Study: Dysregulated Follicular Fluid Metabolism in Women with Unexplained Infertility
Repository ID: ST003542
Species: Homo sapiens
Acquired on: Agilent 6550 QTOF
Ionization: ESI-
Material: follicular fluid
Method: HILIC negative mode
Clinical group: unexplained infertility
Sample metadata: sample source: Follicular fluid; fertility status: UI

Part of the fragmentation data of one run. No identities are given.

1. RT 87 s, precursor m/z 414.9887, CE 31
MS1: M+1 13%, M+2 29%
#Mass	rel_int
167.0202	100
124.0141	13
168.0213	7

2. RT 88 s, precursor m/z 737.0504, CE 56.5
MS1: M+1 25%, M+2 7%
#Mass	rel_int
167.0201	100
253.9901	23
400.9935	20
124.0147	13
168.0233	7
188.9988	3

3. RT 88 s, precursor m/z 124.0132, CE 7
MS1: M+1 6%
#Mass	rel_int
124.0099	100
121.9859	56
114.0728	40

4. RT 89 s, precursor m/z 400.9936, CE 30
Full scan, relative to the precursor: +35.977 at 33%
#Mass	rel_int
253.9898	100
167.0192	85
189.0028	84
237.9986	29
253.9464	16
161.0090	15
124.0148	13
166.0125	10
207.0035	10
274.9450	8
125.8718	8
133.9945	7
253.0048	7
232.9765	7
330.8543	7
400.9942	7
261.9165	7
307.9963	7
165.9361	7
222.0741	7
234.9991	6
238.9881	6
325.7846	6
106.0046	6
357.9922	6
110.9843	6
265.0988	5
136.9754	5
135.0189	5
237.9444	5
354.9613	5
184.8789	5
286.9896	5
356.9980	5
128.0356	4
191.8084	4

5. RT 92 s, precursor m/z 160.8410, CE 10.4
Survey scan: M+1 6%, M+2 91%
#Mass	rel_int
124.0151	100
126.8913	60
118.9890	45
143.8619	44
129.8571	41
116.9280	36
103.0543	35
119.0088	28
146.8215	5

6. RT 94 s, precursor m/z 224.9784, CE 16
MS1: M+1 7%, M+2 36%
#Mass	rel_int
167.0193	100
124.0141	48
168.0192	13
125.0187	3

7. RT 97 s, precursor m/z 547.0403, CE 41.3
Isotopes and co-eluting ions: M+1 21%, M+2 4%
#Mass	rel_int
167.0196	100
168.0238	19
124.0146	14
161.0005	4
168.0017	4

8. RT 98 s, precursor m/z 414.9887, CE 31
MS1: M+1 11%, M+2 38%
#Mass	rel_int
167.0201	100
124.0150	9
124.0012	4
168.0238	4

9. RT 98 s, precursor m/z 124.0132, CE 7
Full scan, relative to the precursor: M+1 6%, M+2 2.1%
#Mass	rel_int
123.9994	100
124.0121	45

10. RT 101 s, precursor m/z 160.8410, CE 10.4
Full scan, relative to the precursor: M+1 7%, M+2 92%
#Mass	rel_int
123.9974	100

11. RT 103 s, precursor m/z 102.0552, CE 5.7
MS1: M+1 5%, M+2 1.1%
#Mass	rel_int
102.0528	100

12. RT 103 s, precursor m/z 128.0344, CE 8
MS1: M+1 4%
#Mass	rel_int
128.0352	100
101.0144	4

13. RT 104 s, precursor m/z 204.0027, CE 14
#Mass	rel_int
102.0538	100
146.0443	95
128.0337	69
168.0244	21
147.0496	16
125.8713	9
100.0307	8
160.8394	7
124.0218	6
185.9747	5
147.0304	5
114.9707	5
101.0457	4
125.8540	4
168.0004	4
169.0035	4
185.9615	4
187.9791	4
158.9859	4
162.8382	4

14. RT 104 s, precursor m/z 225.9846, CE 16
#Mass	rel_int
168.0269	100
100.0401	33
124.0363	10
167.0209	9
124.0167	7
169.0323	5
100.9939	3

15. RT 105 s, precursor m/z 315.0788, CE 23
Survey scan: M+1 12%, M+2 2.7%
#Mass	rel_int
146.0454	100
102.0541	37
128.0342	34
168.0264	31
147.0476	9
188.0097	4
100.0391	4
103.0576	4
169.0222	3

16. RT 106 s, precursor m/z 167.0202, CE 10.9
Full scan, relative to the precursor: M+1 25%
#Mass	rel_int
124.0091	100
167.0182	66
100.0410	32
101.0318	12
134.8650	4

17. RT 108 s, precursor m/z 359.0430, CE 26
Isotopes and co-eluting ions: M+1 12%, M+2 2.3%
#Mass	rel_int
168.0274	100
359.0470	14
100.0417	10
124.0365	8
169.0317	8
190.0064	5
222.8208	5
101.0379	5
225.9855	5
220.9838	4
120.0092	4
285.9301	4
132.9431	4
175.9756	4
156.8778	3
145.0799	3
168.8340	3
102.0507	3

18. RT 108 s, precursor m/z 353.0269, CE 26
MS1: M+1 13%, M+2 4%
#Mass	rel_int
353.0276	100
146.0464	47
183.9914	40
335.0119	40
168.0229	36
197.9980	30
188.9246	21
171.8951	20
102.0371	20
217.9310	19
285.0178	19
248.9503	18
275.8412	17
316.9948	17
297.0395	15
225.9875	15
233.9432	15
201.9895	15
174.9916	14
162.8328	14
334.9615	14
229.9674	14
211.0028	13
102.0565	13
151.9818	12
237.0911	12
153.8914	12
219.9656	12
221.0258	12
167.0196	11
337.0033	11
247.9898	11
137.9886	10
146.9397	10
155.9632	10
144.8646	9

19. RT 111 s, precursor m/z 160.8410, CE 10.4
#Mass	rel_int
160.8419	100
103.0406	26
143.8625	21
132.9995	17
149.0235	13
140.9486	10
119.0080	9
129.8540	7
118.0077	6

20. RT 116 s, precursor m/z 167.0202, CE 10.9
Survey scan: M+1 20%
#Mass	rel_int
124.0130	100
167.0198	35
132.8649	15
101.0257	8
134.8648	5

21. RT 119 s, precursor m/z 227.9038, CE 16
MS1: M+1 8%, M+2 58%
#Mass	rel_int
139.8880	100
141.8835	74
141.8683	52
185.8720	21
168.8922	18
183.8786	17
143.8674	15
103.0373	15
170.8876	12
125.8733	10
227.9043	10
192.9393	10
183.8561	10
125.8558	10
184.9052	9
126.8791	9
138.9643	8
182.8824	7
141.8435	7
168.0060	6
168.0267	6
134.8610	5
153.9012	5
140.8871	5
138.9410	5
156.9562	5
184.8805	5
208.9975	5
140.8708	4
128.8713	4
184.8518	4
171.0399	4
152.8594	3
142.8864	3
146.9146	3
140.0000	3

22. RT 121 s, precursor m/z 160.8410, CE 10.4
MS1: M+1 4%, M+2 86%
#Mass	rel_int
160.8403	100
103.0403	26
118.0338	26
100.9597	20
123.8816	16

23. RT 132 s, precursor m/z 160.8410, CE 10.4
#Mass	rel_int
118.0263	100
143.8636	93
101.0235	89
129.8662	72
117.9165	55

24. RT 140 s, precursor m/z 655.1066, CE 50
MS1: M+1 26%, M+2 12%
#Mass	rel_int
128.0346	100
193.0573	66
143.0439	66
326.0433	46
236.0599	44
167.0412	41
328.0528	31
181.0600	26
210.0892	20
124.0268	20
181.0456	19
127.0330	19
238.0743	18
294.0672	17
330.0606	17
219.0162	16
146.0443	16
225.0326	15
250.0825	15
219.0415	15
199.0022	15
225.0054	14
272.0872	14
107.0442	13
153.0648	13
328.0060	13
167.0150	12
127.0453	11
141.0619	11
159.9889	11
168.0481	11
222.0589	11
184.1083	11
177.0356	11
207.0378	11
316.0405	11

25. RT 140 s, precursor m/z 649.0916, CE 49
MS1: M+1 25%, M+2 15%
#Mass	rel_int
310.0319	100
298.0188	66
298.0340	57
241.0141	56
342.0081	46
252.0377	40
128.0355	27
292.0188	23
266.0485	21
344.0158	21
183.0187	20
266.9896	20
240.9727	17
255.0582	16
343.9879	16
223.0126	16
134.0456	15
208.9889	15
267.0249	14
153.0678	14
165.9770	14
254.0263	14
248.0355	13
206.9802	11
198.9624	11
167.9660	11
237.0111	11
254.0443	11
341.9450	10
280.0096	10
167.0319	10
143.0441	10
143.9957	10
265.0072	10
328.0565	10
266.9665	9

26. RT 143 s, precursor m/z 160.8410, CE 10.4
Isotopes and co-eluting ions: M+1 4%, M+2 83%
#Mass	rel_int
143.8643	100
132.0333	99
106.0449	84
119.0156	63
118.0281	14

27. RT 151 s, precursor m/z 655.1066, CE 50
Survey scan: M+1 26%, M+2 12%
#Mass	rel_int
143.0434	100
167.0433	80
236.0634	62
128.0325	55
328.0582	43
210.0815	30
225.0329	28
199.0146	27
160.0059	25
193.0582	23
179.0461	23
294.0693	21
207.0399	19
272.0883	19
238.0784	18
150.0170	18
326.0475	17
250.0818	16
329.0662	16
253.0239	16
127.0519	16
304.0553	15
296.0355	13
149.9872	13
228.1006	12
161.0052	12
181.0607	12
184.1084	12
197.0571	12
330.0556	11
146.0453	11
238.0568	11
153.0623	10
236.0148	10
182.0590	10
276.0400	10

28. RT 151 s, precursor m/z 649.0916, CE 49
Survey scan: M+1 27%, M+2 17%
#Mass	rel_int
310.0360	100
342.0077	63
298.0273	45
266.0476	42
344.0215	38
241.0093	32
128.0331	32
252.0378	28
343.9877	24
209.0331	22
240.9734	21
179.0465	20
208.9882	19
254.0226	19
223.0024	18
311.0332	18
294.0667	17
143.0488	17
252.0072	17
222.9865	16
181.0561	15
266.9905	15
182.9943	14
292.0250	14
178.0406	14
343.0235	14
280.0274	13
266.9700	13
264.0156	13
326.0183	13
210.9924	13
212.9721	12
230.9390	12
183.0153	12
197.0248	11
299.0384	11

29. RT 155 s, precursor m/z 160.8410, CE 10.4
#Mass	rel_int
160.8398	100
130.1635	11
150.0150	8

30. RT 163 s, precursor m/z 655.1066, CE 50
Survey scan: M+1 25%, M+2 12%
#Mass	rel_int
128.0342	100
143.0413	80
167.0449	44
160.0059	41
236.0632	40
225.0295	38
150.0170	36
193.0573	33
328.0560	32
179.0437	30
146.0454	26
326.0458	26
207.0385	26
232.0686	23
250.0664	22
236.0386	20
325.9855	19
166.0475	19
141.0660	19
253.0275	18
296.0320	18
245.0164	18
167.0211	18
181.0580	17
247.0308	17
327.0354	16
153.0596	16
126.0390	16
250.0793	16
238.0728	16
238.0568	15
330.0097	15
306.0855	15
198.9913	14
148.0521	14
237.0692	14

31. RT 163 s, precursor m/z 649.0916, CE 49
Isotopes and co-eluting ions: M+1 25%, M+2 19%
#Mass	rel_int
310.0344	100
298.0351	64
241.0132	60
128.0354	36
252.0373	32
280.0251	24
342.0018	22
297.9961	20
344.0319	20
311.0380	20
208.9892	20
343.9871	17
183.0141	16
266.0267	14
181.0574	14
266.0463	14
252.0035	14
254.0310	14
197.0210	12
292.0250	12
328.0431	12
352.0288	12
311.0165	12
323.9989	12
237.0201	11
266.9997	10
197.0564	10
148.0105	10
175.0170	10
307.9992	10
143.0380	10
190.9841	10
224.9763	9
326.0178	9
145.0587	9
112.0399	9

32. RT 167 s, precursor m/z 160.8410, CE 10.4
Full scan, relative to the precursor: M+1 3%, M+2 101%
#Mass	rel_int
160.8405	100
119.0147	47
117.9205	23
119.0354	13
125.8667	10
116.9799	8
143.8647	6

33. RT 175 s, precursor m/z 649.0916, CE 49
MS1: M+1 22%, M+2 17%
#Mass	rel_int
310.0350	100
241.0119	50
298.0280	37
252.0347	28
311.0401	26
342.0072	26
266.0480	25
344.0313	23
266.9909	21
128.0293	20
280.0259	16
183.0159	15
208.9788	14
192.9903	13
222.9727	11
183.9857	11
266.0148	10
292.0250	10
191.9800	10
197.0276	10
143.0466	10
141.0323	9
254.0445	9
168.0013	9
293.0334	9
326.0088	8
213.9906	8
171.0815	8
240.9798	8
345.9603	8
207.0147	7
328.0565	7
254.0175	7
160.0070	7
279.9893	7
300.0396	7

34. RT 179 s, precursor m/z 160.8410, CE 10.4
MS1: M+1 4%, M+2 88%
#Mass	rel_int
118.0308	100
119.0144	27
118.9960	15

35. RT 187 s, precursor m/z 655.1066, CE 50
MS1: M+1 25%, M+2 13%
#Mass	rel_int
236.0654	100
128.0356	88
143.0446	87
294.0651	33
167.0467	31
160.0065	30
328.0318	29
181.0579	28
328.0580	27
153.0661	27
316.0222	26
225.0357	25
221.0544	25
193.0588	22
272.0606	22
238.0729	21
296.0457	19
316.0538	18
197.0028	18
124.0331	18
150.0148	18
238.0560	17
310.0463	16
167.0155	16
327.9976	16
135.0556	16
112.0365	15
207.0340	15
105.9915	15
179.0406	14
102.0021	14
250.0837	13
184.1082	12
219.0408	12
326.0254	12
150.0024	12

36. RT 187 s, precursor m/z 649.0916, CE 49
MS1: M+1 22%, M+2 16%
#Mass	rel_int
310.0321	100
241.0079	39
342.0026	35
292.0212	30
298.0308	25
311.0381	24
252.0373	23
197.0282	22
280.0157	21
344.0210	16
128.0343	15
266.9914	13
284.0177	11
311.0017	11
341.9570	10
266.0443	10
233.9063	10
254.0272	10
352.0481	10
225.0209	9
310.9847	9
183.9617	9
324.0209	9
197.0564	9
346.0014	8
183.0094	8
143.0412	8
237.0261	8
209.9904	8
253.9880	8
208.9920	7
252.0022	7
291.9731	7
135.0575	7
198.9850	7
323.9823	7

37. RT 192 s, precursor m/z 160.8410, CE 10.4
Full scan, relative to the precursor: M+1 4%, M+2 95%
#Mass	rel_int
160.8393	100
119.0156	20
120.9383	4
143.8576	3
118.1391	3

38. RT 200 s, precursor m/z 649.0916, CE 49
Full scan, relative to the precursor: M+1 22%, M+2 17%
#Mass	rel_int
310.0338	100
298.0259	45
241.0080	35
342.0078	33
128.0352	30
292.0247	22
341.9668	17
344.0272	16
143.0457	16
311.0398	15
252.0363	15
266.0471	13
182.9967	13
283.0078	13
192.9935	12
259.0051	12
160.0075	11
216.9921	11
167.9974	11
235.0041	10
267.9860	10
197.0104	10
101.9827	10
320.0085	9
151.0417	9
310.9914	9
326.0160	9
197.0381	9
236.0316	9
210.0389	9
222.9812	9
297.9917	9
323.9661	8
153.0717	8
209.0307	8
210.0904	8

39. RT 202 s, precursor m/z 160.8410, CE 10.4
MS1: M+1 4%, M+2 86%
#Mass	rel_int
160.8398	100
136.9312	42
131.8649	41
118.9900	16

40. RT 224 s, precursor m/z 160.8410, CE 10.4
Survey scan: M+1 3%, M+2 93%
#Mass	rel_int
160.8382	100
160.8157	21
